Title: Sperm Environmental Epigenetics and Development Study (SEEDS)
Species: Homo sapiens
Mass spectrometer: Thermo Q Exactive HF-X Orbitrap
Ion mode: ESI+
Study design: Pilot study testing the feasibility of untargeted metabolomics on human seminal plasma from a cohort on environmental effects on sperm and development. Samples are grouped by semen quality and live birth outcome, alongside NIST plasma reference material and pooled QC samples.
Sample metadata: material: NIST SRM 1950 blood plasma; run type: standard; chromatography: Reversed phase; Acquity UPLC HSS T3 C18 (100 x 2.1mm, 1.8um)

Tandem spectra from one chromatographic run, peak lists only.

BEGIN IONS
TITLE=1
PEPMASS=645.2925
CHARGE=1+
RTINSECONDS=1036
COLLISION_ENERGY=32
80.948 44
184.075 69
233.800 35
295.105 76
419.112 39
462.205 51
494.229 100
581.242 77
END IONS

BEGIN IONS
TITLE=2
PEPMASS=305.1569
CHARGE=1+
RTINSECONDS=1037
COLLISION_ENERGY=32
51.940 5
67.935 8
201.865 8
202.873 20
203.880 6
216.889 3
218.868 27
219.875 10
220.884 33
221.883 3
234.900 7
242.904 4
290.962 9
305.158 100
END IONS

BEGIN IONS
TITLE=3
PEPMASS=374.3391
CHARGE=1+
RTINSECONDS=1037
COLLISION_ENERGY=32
80.948 5
86.097 3
90.977 9
184.074 7
252.852 2
255.237 2
256.003 3
342.197 4
346.837 2
349.226 6
349.723 2
360.020 2
360.210 6
374.340 100
END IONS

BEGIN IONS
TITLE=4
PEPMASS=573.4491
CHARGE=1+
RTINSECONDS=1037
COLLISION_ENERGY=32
80.949 1
81.068 2
114.151 1
195.098 1
233.125 1
275.198 1
293.211 5
295.225 4
321.240 8
368.770 1
473.357 3
555.442 5
573.452 100
END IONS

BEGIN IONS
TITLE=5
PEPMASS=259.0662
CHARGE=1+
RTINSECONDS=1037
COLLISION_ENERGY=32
67.935 4
167.019 10
183.015 5
185.029 29
197.029 14
201.025 6
201.866 7
203.881 4
215.040 92
218.868 12
219.877 17
227.047 7
231.036 5
245.051 100
END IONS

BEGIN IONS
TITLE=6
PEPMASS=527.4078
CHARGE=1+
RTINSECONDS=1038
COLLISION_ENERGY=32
54.266 1
58.597 3
58.603 2
59.263 1
80.948 2
308.493 1
324.230 1
527.409 100
END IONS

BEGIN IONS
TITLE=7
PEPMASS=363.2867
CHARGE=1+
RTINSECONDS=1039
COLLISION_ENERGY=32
80.947 62
90.977 82
107.084 19
158.964 59
178.901 20
200.878 31
216.873 50
218.869 32
269.970 20
310.923 21
316.924 32
334.941 100
349.127 26
363.287 66
END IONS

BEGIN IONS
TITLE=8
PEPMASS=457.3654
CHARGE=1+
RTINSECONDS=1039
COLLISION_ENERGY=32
80.948 34
90.977 18
97.027 17
207.100 100
262.252 85
301.008 15
302.786 27
303.229 31
331.177 18
339.396 17
425.327 78
END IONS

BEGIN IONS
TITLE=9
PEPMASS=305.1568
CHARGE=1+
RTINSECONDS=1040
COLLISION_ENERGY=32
51.940 5
67.935 9
201.866 9
202.873 22
203.880 8
216.891 4
218.868 29
219.875 10
220.884 35
221.884 4
234.900 6
242.907 4
290.964 11
305.158 100
END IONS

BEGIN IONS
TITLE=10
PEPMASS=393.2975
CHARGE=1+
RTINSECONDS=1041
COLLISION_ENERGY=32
80.948 100
95.084 48
127.037 79
266.968 72
302.774 67
353.180 88
END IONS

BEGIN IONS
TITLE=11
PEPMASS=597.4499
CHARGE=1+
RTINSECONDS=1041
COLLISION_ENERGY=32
80.948 4
301.214 5
302.803 5
317.213 4
319.224 19
597.446 100
END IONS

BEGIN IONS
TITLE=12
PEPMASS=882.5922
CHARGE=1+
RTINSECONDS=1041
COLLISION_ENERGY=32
80.948 3
98.059 4
112.842 2
176.212 3
184.074 5
288.990 3
347.104 4
365.108 4
720.533 6
882.589 100
END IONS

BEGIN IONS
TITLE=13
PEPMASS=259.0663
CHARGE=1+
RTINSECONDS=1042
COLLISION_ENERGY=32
67.935 3
167.019 8
183.016 6
185.029 27
197.030 17
201.023 9
201.866 7
213.027 5
215.040 93
218.867 12
219.876 17
227.051 9
231.036 5
245.051 100
END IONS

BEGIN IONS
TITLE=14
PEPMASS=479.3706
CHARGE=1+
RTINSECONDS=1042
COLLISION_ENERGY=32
80.948 2
140.899 1
302.805 1
443.183 1
479.372 100
END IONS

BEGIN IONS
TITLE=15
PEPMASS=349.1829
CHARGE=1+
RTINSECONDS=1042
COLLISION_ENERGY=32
80.947 1
139.016 2
200.882 4
215.024 1
215.859 1
216.872 3
218.889 3
250.966 1
259.016 1
272.982 7
302.784 1
302.945 3
320.962 4
349.183 100
END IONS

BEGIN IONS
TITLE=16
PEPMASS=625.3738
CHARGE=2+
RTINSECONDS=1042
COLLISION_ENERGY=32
138.055 9
264.268 100
265.276 11
282.280 5
388.120 15
406.137 5
550.169 5
616.370 17
616.868 6
712.225 28
713.227 5
730.239 35
731.224 7
884.589 6
END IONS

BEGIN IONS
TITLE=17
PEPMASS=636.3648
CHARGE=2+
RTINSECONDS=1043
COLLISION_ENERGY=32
138.848 2
226.068 1
365.104 2
388.121 6
406.130 3
550.170 3
618.411 2
636.365 100
722.556 7
723.547 2
884.608 13
885.609 4
1249.722 41
1250.726 22
END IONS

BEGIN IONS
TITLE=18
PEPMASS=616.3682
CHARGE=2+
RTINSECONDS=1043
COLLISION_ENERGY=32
199.022 15
226.069 4
264.268 100
265.272 12
282.279 6
319.223 10
347.094 5
388.121 16
550.176 6
556.381 5
712.228 33
713.231 6
730.237 44
731.236 8
END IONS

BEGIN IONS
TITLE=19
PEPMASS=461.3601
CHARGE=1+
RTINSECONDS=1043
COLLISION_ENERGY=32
72.929 1
80.948 1
152.035 1
461.360 100
END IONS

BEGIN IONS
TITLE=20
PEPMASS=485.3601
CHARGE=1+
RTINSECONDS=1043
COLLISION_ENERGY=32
53.926 3
80.948 2
86.097 3
116.054 2
215.915 2
219.063 2
268.302 2
313.959 3
326.287 8
382.367 2
485.365 100
END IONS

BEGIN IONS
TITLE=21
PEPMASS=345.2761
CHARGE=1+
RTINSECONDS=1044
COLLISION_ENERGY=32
202.874 47
218.867 17
220.884 25
260.934 13
278.943 51
284.931 16
290.960 15
296.952 100
297.954 12
308.974 15
310.968 13
314.963 47
316.958 15
345.279 66
END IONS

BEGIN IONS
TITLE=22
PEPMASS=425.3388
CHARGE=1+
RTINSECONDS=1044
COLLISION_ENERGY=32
80.948 2
82.944 1
135.993 1
281.135 2
309.131 1
309.281 1
357.144 3
365.192 5
425.337 100
END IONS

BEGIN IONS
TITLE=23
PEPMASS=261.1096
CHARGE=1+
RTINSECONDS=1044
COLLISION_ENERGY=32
84.938 17
202.870 36
217.038 38
218.868 26
219.873 29
220.879 100
247.050 63
END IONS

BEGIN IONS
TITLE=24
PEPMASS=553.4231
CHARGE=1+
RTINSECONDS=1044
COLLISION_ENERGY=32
80.948 52
105.034 74
131.001 40
180.930 37
221.007 33
235.028 69
249.043 91
257.715 30
263.063 36
268.959 61
274.191 45
305.106 91
395.105 45
521.246 100
END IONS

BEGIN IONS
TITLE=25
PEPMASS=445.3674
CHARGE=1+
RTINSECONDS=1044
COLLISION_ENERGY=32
69.070 25
73.048 21
80.948 37
91.057 19
109.100 20
359.030 45
445.364 100
END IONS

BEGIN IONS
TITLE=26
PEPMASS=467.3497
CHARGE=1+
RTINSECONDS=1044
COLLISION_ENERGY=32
51.925 3
80.948 4
248.090 3
262.105 5
290.136 7
343.071 3
407.124 3
421.141 8
425.136 4
439.148 4
467.357 100
END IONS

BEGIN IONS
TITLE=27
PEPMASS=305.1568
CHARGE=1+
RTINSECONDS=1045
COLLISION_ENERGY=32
51.940 5
67.935 9
201.866 11
202.873 24
203.880 8
216.888 4
218.868 31
219.875 11
220.884 38
221.886 4
234.898 7
242.906 5
290.961 10
305.158 100
END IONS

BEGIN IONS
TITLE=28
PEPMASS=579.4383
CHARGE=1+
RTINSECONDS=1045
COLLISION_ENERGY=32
51.946 4
80.948 5
90.977 4
300.209 8
302.222 8
579.441 100
END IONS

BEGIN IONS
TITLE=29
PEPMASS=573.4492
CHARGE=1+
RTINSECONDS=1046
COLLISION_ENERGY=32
220.168 42
293.209 59
295.225 100
321.238 96
END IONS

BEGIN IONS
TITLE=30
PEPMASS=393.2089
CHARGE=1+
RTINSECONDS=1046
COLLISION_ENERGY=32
81.070 2
86.096 2
95.085 2
105.068 1
107.086 1
121.100 2
149.059 3
150.066 1
184.074 2
208.187 1
266.981 2
329.671 2
333.284 2
393.208 100
END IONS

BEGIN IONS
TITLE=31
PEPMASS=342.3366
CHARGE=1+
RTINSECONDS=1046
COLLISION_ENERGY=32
57.070 3
69.070 1
71.086 2
83.086 1
85.101 2
95.086 2
283.263 100
342.340 51
END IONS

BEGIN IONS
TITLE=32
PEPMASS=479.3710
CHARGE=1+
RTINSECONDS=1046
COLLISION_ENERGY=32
68.953 5
91.028 4
104.107 6
390.919 4
479.374 100
END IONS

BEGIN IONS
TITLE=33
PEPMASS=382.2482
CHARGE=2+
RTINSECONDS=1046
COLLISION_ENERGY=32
86.096 13
125.001 6
184.073 100
259.002 10
279.136 16
280.144 9
286.146 5
293.152 8
356.728 20
357.230 33
357.729 51
366.733 14
373.741 5
496.246 5
END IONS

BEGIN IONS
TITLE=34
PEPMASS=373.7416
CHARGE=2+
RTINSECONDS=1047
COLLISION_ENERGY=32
86.096 15
125.000 6
184.074 100
236.238 5
259.001 13
279.136 13
280.141 8
293.152 6
356.722 7
357.236 25
357.731 41
358.230 14
366.733 7
496.250 5
END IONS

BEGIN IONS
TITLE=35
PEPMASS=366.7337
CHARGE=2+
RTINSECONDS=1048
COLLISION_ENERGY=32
57.070 25
69.070 27
81.070 40
83.085 37
95.086 42
97.101 31
109.101 33
184.073 100
259.001 21
307.264 92
331.338 26
337.932 24
349.347 46
357.728 35
END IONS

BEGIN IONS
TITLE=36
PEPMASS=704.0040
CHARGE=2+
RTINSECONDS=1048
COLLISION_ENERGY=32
104.107 15
184.074 100
236.238 6
264.268 6
449.263 6
457.771 8
458.268 12
474.470 9
492.479 12
521.265 13
522.263 12
694.994 5
704.003 36
856.461 5
END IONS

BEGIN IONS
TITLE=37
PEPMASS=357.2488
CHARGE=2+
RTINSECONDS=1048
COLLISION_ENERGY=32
86.097 20
184.074 100
202.874 17
218.866 11
220.881 9
236.235 9
258.998 7
278.939 9
279.133 11
290.965 16
296.954 17
308.972 14
314.960 7
348.241 18
END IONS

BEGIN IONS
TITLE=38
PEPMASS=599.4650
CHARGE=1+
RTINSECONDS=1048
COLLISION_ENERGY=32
274.804 3
276.946 2
291.809 3
301.214 3
302.788 4
307.805 3
319.225 13
321.239 26
405.879 2
423.880 3
435.922 2
439.929 3
453.928 4
599.466 100
END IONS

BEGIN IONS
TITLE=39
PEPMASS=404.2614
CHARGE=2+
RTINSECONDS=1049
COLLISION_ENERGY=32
86.096 14
184.073 100
258.998 9
280.142 9
293.157 9
356.730 19
357.226 26
357.729 51
358.221 11
358.734 9
366.235 11
366.735 13
373.746 15
379.242 10
END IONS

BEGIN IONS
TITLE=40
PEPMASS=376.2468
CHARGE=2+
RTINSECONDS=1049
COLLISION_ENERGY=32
56.705 19
90.977 100
158.965 46
176.925 23
184.075 42
202.873 37
210.777 24
215.843 26
266.981 52
278.943 43
296.953 45
321.818 29
348.406 42
496.491 24
END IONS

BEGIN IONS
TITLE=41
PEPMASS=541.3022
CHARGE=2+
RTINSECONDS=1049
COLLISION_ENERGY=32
85.028 11
97.029 13
236.989 8
264.268 100
265.271 13
279.003 11
280.000 10
369.747 10
370.245 10
381.038 10
382.032 12
450.770 10
451.273 10
520.509 15
END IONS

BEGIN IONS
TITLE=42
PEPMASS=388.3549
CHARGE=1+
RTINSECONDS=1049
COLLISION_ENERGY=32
97.080 1
97.096 1
184.074 1
356.232 1
388.355 100
END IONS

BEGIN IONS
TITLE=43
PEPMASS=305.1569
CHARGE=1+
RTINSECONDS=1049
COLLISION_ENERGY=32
51.940 5
67.935 9
201.866 11
202.873 23
203.881 9
216.890 4
218.868 32
219.875 13
220.884 43
221.885 4
234.900 7
242.905 5
290.963 11
305.158 100
END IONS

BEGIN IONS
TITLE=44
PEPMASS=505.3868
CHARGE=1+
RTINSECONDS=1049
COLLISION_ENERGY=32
76.068 48
80.948 100
109.100 66
119.939 51
167.980 50
332.702 54
END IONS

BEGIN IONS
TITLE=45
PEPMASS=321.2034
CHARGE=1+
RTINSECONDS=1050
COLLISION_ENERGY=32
80.948 10
84.937 11
144.996 7
163.007 8
188.879 18
204.872 26
205.880 9
206.889 39
220.871 15
221.882 11
222.882 39
289.182 9
306.939 46
321.208 100
END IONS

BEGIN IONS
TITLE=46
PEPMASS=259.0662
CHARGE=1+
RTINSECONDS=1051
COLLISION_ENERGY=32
67.935 5
167.018 10
183.015 6
185.029 29
197.029 13
201.026 7
201.866 7
213.029 5
215.040 97
218.868 15
219.875 16
227.049 9
231.037 7
245.051 100
END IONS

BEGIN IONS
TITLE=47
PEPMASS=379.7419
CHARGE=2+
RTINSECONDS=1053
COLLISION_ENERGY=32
60.081 3
86.096 14
125.000 6
184.073 100
185.077 3
251.124 5
259.003 8
260.237 3
262.254 7
318.170 5
370.239 8
370.736 50
371.238 13
379.743 7
END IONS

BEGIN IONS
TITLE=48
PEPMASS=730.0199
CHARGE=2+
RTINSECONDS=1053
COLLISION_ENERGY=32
104.107 13
125.000 6
184.073 100
262.252 5
264.268 4
470.778 5
471.275 8
500.483 8
518.494 9
521.265 16
522.264 13
523.262 4
730.020 28
757.481 6
END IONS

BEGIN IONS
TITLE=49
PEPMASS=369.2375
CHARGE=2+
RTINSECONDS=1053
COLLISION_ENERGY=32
55.055 4
81.070 4
86.096 12
95.086 5
104.108 4
184.073 36
250.122 5
250.616 8
256.003 43
262.253 21
309.276 8
310.283 12
369.240 100
554.404 4
END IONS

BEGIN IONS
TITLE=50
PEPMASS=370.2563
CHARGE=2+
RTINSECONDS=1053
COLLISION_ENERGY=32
60.081 5
86.097 18
125.000 5
180.957 7
184.073 100
251.122 7
256.001 8
259.002 8
262.253 15
304.941 6
311.294 60
318.173 6
361.251 14
370.251 42
END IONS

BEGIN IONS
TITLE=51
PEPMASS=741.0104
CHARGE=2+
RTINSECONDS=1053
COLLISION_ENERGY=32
104.107 42
146.982 40
162.955 26
184.073 35
206.055 28
521.265 78
522.265 91
523.266 27
540.475 99
664.467 82
681.444 44
723.541 100
724.542 28
757.480 28
END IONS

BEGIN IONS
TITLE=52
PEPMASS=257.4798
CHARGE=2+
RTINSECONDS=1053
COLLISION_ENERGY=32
125.027 35
140.069 27
166.947 18
180.961 71
194.976 47
196.957 84
202.886 61
203.884 16
210.972 100
217.886 44
218.884 44
219.878 16
224.988 36
227.451 16
END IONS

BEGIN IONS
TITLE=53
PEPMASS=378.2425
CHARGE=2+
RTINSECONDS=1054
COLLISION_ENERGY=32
55.055 4
81.070 3
86.096 10
184.073 38
196.930 4
237.994 10
250.122 4
250.616 6
256.003 25
262.252 14
368.738 11
369.238 100
369.739 34
378.244 7
END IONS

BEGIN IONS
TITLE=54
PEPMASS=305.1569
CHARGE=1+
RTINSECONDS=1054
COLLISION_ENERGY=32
51.940 7
67.935 10
201.865 11
202.873 27
203.880 10
216.889 5
218.868 34
219.874 13
220.884 44
221.885 5
234.900 6
242.905 5
290.962 13
305.158 100
END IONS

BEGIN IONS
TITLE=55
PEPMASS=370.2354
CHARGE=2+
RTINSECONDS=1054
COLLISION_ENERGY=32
86.096 16
184.073 91
202.873 18
218.867 7
220.881 7
259.003 10
262.254 11
304.941 24
310.932 11
311.294 100
312.295 15
322.951 26
324.950 8
361.251 13
END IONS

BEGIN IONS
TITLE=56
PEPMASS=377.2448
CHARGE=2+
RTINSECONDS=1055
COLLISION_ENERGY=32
184.074 59
254.008 17
255.006 16
262.254 19
278.944 19
296.954 22
316.960 15
340.403 17
349.407 52
349.913 13
358.417 12
368.240 76
368.739 100
369.236 26
END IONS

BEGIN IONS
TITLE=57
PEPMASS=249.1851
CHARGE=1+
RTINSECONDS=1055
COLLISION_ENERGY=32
96.937 1
115.075 2
146.976 2
147.991 3
161.095 1
163.038 1
175.986 1
189.010 2
193.999 1
203.031 1
205.006 1
217.013 2
233.153 8
249.186 100
END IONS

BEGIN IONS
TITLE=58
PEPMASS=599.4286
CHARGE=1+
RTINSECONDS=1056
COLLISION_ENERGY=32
92.019 1
149.846 1
203.052 2
218.156 1
291.804 1
307.801 1
319.226 2
321.239 3
380.737 1
405.875 1
435.923 2
439.911 2
453.936 1
599.434 100
END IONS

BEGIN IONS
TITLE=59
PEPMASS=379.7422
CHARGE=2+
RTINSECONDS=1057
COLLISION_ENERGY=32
86.096 13
100.112 3
104.107 3
125.000 6
184.074 100
185.076 5
259.000 11
262.252 3
363.237 3
369.729 3
370.236 7
370.736 43
371.240 14
379.744 6
END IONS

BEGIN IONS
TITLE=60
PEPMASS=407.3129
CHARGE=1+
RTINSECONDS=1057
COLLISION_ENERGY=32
82.944 1
86.096 1
184.074 1
407.313 100
END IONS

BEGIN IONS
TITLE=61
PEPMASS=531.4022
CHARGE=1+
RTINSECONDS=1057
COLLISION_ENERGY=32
59.041 3
63.947 1
80.948 1
229.179 2
270.858 1
302.792 2
531.403 100
END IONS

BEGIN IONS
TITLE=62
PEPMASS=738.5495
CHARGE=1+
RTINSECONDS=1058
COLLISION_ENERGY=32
82.055 4
82.067 1
104.108 1
127.840 1
184.074 3
203.053 1
484.326 4
558.486 1
576.485 1
738.549 100
END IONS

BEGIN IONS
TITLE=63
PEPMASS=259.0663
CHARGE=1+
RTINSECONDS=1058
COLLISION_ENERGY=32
67.935 4
167.020 11
183.017 6
185.030 29
197.030 14
201.027 8
201.865 8
213.031 4
215.040 96
218.869 17
219.877 19
227.050 12
231.039 7
245.051 100
END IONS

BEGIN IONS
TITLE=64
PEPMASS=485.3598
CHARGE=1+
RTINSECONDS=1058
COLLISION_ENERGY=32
53.926 4
86.097 4
213.907 4
216.897 3
219.062 14
232.977 3
269.968 4
283.047 3
313.964 8
426.244 4
442.874 3
463.073 3
467.361 7
485.367 100
END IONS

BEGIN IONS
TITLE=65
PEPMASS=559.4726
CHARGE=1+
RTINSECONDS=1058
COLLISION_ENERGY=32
57.071 5
69.070 11
81.070 8
93.070 6
95.086 10
97.101 6
107.086 9
119.086 7
121.101 6
123.117 5
302.802 7
417.373 5
541.456 6
559.477 100
END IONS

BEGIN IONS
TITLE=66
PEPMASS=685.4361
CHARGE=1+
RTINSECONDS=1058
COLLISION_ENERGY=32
81.046 1
86.096 1
184.074 3
623.869 1
685.436 100
END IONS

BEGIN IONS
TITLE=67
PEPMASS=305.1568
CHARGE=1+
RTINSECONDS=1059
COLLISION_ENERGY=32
51.940 6
67.935 10
201.866 12
202.873 26
203.879 9
216.889 5
218.868 34
219.875 13
220.884 43
221.885 4
234.900 8
242.905 5
290.962 12
305.158 100
END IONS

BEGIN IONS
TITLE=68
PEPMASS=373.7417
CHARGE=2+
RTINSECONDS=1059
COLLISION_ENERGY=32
57.070 6
59.076 6
60.036 7
86.096 14
95.085 8
124.999 11
184.073 100
259.002 12
284.266 24
286.144 16
364.239 9
364.741 44
365.234 11
496.254 6
END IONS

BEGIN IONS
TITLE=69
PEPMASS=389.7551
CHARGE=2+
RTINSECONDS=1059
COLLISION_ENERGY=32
86.097 14
125.000 5
184.074 100
250.253 6
259.002 12
286.145 19
286.646 5
287.148 14
363.731 8
364.238 28
364.738 51
365.238 22
373.742 11
496.251 6
END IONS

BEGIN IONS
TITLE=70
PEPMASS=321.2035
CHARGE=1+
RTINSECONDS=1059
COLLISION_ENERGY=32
70.942 8
72.937 7
84.938 9
188.878 20
204.872 33
206.889 43
216.876 7
220.870 16
220.890 11
221.883 8
222.883 42
289.180 11
306.940 47
321.208 100
END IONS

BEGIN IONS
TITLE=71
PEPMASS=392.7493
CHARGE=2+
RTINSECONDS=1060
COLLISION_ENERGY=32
69.069 3
86.096 15
104.106 3
125.000 6
149.023 2
184.073 100
185.075 4
259.003 9
262.253 10
264.265 3
383.250 6
383.744 38
384.246 15
392.754 8
END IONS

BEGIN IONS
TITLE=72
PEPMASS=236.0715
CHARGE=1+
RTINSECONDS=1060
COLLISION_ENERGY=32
51.940 17
83.930 20
106.943 14
106.964 19
107.961 100
108.959 22
125.972 38
127.967 15
130.943 16
174.006 59
175.997 21
176.022 44
189.957 21
207.967 23
END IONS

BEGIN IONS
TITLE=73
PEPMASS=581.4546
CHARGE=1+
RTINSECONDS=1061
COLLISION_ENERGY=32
163.859 1
191.105 2
253.100 1
263.124 2
279.052 1
289.073 3
293.065 1
295.111 1
297.128 1
302.221 21
307.083 1
485.297 4
537.243 1
581.453 100
END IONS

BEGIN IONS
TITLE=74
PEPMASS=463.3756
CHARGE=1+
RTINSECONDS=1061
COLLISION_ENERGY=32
184.074 57
302.793 49
321.824 41
403.122 90
417.138 56
453.901 100
END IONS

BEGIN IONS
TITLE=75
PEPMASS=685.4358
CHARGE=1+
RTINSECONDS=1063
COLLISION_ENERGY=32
113.961 1
184.076 2
264.269 2
265.273 2
685.435 100
END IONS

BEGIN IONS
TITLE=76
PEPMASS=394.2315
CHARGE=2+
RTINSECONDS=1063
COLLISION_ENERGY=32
86.096 41
125.000 13
155.962 7
163.016 18
171.994 7
184.073 30
190.002 11
337.166 11
338.165 49
339.168 7
391.226 12
450.297 100
451.300 18
502.327 9
END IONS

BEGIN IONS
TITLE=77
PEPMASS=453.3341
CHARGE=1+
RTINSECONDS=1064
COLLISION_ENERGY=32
187.037 100
453.336 40
END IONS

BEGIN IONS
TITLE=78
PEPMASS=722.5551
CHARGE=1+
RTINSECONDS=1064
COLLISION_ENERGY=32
184.074 1
203.052 1
542.495 1
560.499 1
722.555 100
END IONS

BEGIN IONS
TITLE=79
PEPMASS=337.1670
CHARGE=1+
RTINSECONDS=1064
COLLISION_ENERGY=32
170.995 32
174.990 29
185.012 32
189.006 70
202.874 73
203.021 27
218.867 100
220.885 81
225.043 35
239.057 22
290.964 69
308.978 60
335.151 22
337.167 98
END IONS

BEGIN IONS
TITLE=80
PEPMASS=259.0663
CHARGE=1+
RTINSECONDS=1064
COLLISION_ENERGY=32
67.935 5
167.018 11
183.015 7
185.030 35
197.030 15
201.024 10
201.866 9
213.026 5
215.040 100
218.869 17
219.876 18
227.050 8
231.035 6
245.051 99
END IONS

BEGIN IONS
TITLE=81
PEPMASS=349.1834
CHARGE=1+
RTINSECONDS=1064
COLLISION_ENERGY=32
64.977 1
80.948 1
110.850 1
139.015 2
200.878 4
215.904 1
216.872 3
218.888 3
232.903 1
272.982 8
302.824 1
302.946 4
320.961 6
349.183 100
END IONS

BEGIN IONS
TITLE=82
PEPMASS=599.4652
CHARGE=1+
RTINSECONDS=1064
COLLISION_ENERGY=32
265.733 1
291.805 2
321.243 2
389.264 6
405.871 2
435.920 2
439.918 2
453.931 2
599.466 100
END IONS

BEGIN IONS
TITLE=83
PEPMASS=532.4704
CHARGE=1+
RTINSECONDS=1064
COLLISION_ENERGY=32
80.948 4
113.958 4
466.038 5
532.477 100
END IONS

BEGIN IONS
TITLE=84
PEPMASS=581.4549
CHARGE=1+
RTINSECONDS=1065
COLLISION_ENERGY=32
80.948 1
152.040 1
218.212 1
253.098 1
263.127 1
295.111 2
302.222 10
488.690 1
581.452 100
END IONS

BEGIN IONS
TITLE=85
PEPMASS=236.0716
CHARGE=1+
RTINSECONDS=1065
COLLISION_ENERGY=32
51.940 16
83.930 19
105.033 14
107.962 100
108.960 25
119.951 15
125.972 41
127.968 18
130.943 22
174.006 86
175.997 22
176.023 42
207.968 20
208.048 17
END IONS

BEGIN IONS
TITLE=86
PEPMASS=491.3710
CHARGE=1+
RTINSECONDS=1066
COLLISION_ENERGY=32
80.948 3
90.977 2
113.958 1
266.963 3
391.315 2
435.308 2
491.372 100
END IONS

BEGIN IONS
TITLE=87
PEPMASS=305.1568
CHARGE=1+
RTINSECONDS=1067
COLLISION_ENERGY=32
51.940 7
67.935 11
201.866 13
202.873 29
203.880 10
216.890 5
218.868 37
219.875 14
220.884 49
221.885 5
234.900 9
242.905 7
290.962 14
305.158 100
END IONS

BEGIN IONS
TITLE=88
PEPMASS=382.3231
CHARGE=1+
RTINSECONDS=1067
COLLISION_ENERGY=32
80.948 30
184.074 66
195.118 21
196.126 46
197.134 41
209.134 76
210.142 25
211.148 20
224.155 19
251.181 65
269.955 23
323.260 23
349.294 22
364.309 100
END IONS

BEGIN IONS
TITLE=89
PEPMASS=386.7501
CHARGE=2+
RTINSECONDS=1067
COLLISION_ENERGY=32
67.054 5
86.097 17
184.073 100
250.255 7
256.003 9
259.002 8
293.151 5
370.245 21
370.749 10
371.252 7
377.247 7
377.744 44
378.248 12
386.755 8
END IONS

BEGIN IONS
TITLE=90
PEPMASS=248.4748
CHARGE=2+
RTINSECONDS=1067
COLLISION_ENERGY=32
96.937 37
115.075 42
146.974 50
147.990 61
159.065 100
186.005 51
188.022 98
189.004 37
227.451 93
227.949 34
233.152 45
234.028 85
236.457 57
289.916 56
END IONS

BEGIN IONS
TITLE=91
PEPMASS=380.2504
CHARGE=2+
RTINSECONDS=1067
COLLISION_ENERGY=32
57.070 6
57.935 5
80.948 5
86.097 16
100.112 43
104.107 5
184.073 100
185.077 5
256.007 6
259.000 10
321.250 6
370.743 33
371.243 14
371.747 14
END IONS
